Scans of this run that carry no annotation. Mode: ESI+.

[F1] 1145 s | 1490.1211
732.514:100 746.560:14 758.537:100 772.557:16 915.470:5 941.681:6 1431.021:6

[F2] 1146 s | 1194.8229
563.261:22 619.325:32 675.383:56 728.234:20 729.245:68 731.441:76 783.810:12 784.758:45 785.385:64 787.513:15 838.918:6 839.708:14 841.075:100 843.547:11 896.142:15 897.256:40 899.587:14 953.354:9

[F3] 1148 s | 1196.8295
219.176:54 220.178:32 563.228:59 564.231:100 565.238:51 619.296:34 620.293:51 621.297:33 675.358:27 676.355:58 677.364:39 731.423:33 732.423:74 733.424:82 788.493:25 845.556:24 900.603:27 901.616:29

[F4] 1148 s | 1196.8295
620.412:23 676.434:40 677.445:22 729.144:45 730.242:68 731.326:60 732.469:48 733.501:37 784.660:26 785.712:68 786.410:47 787.234:53 841.216:35 842.206:100 843.358:57 897.335:32 898.363:46 899.482:24

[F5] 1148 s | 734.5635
184.057:100 185.067:28 186.063:10

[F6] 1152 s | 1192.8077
259.113:100 785.513:25 839.215:17 841.596:28 895.343:27 897.648:30 899.634:15 933.526:14 951.023:14 951.625:31 989.599:69 1006.852:35 1007.609:100 1045.653:61 1062.502:18 1063.496:52 1101.728:21 1119.636:16

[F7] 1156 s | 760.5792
184.075:100 185.078:25 186.079:10

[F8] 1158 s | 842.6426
125.000:6 146.982:9 184.074:100 219.174:13 225.782:5 276.149:5 324.019:8 377.294:6 381.956:5 467.226:5 477.227:5 522.239:6 589.222:6 604.230:5 657.579:17 659.504:10 666.144:5 760.486:9

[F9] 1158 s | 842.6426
184.101:2 219.152:2 655.595:3 656.612:6 657.607:34 659.420:2 701.632:12 741.580:4 760.606:7 782.721:8 783.758:14 784.629:100

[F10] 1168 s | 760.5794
184.064:100 185.053:21 186.061:8 478.325:3 506.330:3 701.606:6 717.477:2

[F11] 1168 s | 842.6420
504.293:2 643.567:3 657.508:66 659.527:10 701.561:52 760.485:13 782.613:12 783.457:100 784.519:54

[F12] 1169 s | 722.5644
184.074:100 185.078:26 186.079:12 722.561:5

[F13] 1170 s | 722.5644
184.022:100 185.028:28 186.032:13 598.508:15 705.574:4

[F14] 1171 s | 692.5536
184.051:2 184.074:100 185.078:27 186.079:10 692.561:10

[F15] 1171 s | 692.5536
183.996:100 184.999:28 185.998:13 451.241:4 452.300:3

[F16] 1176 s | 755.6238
184.075:100 184.095:2 185.078:24 186.079:10 755.627:4

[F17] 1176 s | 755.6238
183.998:100 185.015:26 186.024:11 695.464:2 696.530:7

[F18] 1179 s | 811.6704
184.010:63 185.053:19 186.135:7 208.093:5 530.215:3 604.693:6 605.643:9 626.794:6 627.559:8 714.533:36 724.554:4 725.604:6 751.443:4 753.071:28 753.682:100 769.672:6 775.721:4 794.674:5

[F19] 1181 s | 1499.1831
746.583:100 747.565:5 752.792:10 753.673:98 760.615:15 767.601:17 929.695:6 936.713:6 1440.222:5

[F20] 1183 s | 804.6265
101.993:4 109.102:5 176.105:3 179.856:3 184.074:100 214.020:3 365.784:3 415.713:3 548.102:3 591.109:3 593.390:3 605.555:18 606.081:3 619.567:23 663.532:12

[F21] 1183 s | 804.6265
183.991:6 306.184:3 605.539:83 619.594:92 631.702:3 662.925:4 663.650:39 745.603:12 746.576:100 761.473:2

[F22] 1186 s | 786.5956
184.021:100 185.028:21 186.004:7 504.262:3 726.612:4 727.481:2 743.480:2

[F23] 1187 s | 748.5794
184.074:100 185.078:25 186.079:10 385.276:2

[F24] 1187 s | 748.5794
184.049:100 185.072:25 186.028:9 266.267:3 364.253:68 385.255:32 624.619:3 730.497:11

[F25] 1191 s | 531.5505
105.002:5 259.314:13 271.289:2 271.314:100 289.326:20

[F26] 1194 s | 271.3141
79.082:15 114.032:6 135.043:100 175.212:17 228.878:13 240.269:18 254.259:48

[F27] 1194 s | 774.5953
184.026:100 185.024:20 186.030:7 385.242:17 390.270:45 650.594:3 730.447:3 756.498:10

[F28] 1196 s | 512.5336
242.249:3 258.308:10 270.308:100 270.329:2 271.315:3 288.319:25 289.325:4 494.522:5 512.534:21

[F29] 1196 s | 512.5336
242.233:9 258.292:3 269.263:6 270.274:100 271.297:62 288.280:15 289.298:42 482.532:11 483.545:6 493.563:7 494.516:58 495.518:43

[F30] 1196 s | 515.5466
242.297:5 243.287:4 289.330:12 290.350:16 291.352:3 483.854:2 485.567:9 495.911:9 496.593:100 497.560:47

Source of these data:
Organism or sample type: Homo sapiens
Instrument: LTQ Orbitrap Velos
This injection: strain: HEK293T; material: cells; time: 48 h; treatment: viral protein orf8 plasmid
Study: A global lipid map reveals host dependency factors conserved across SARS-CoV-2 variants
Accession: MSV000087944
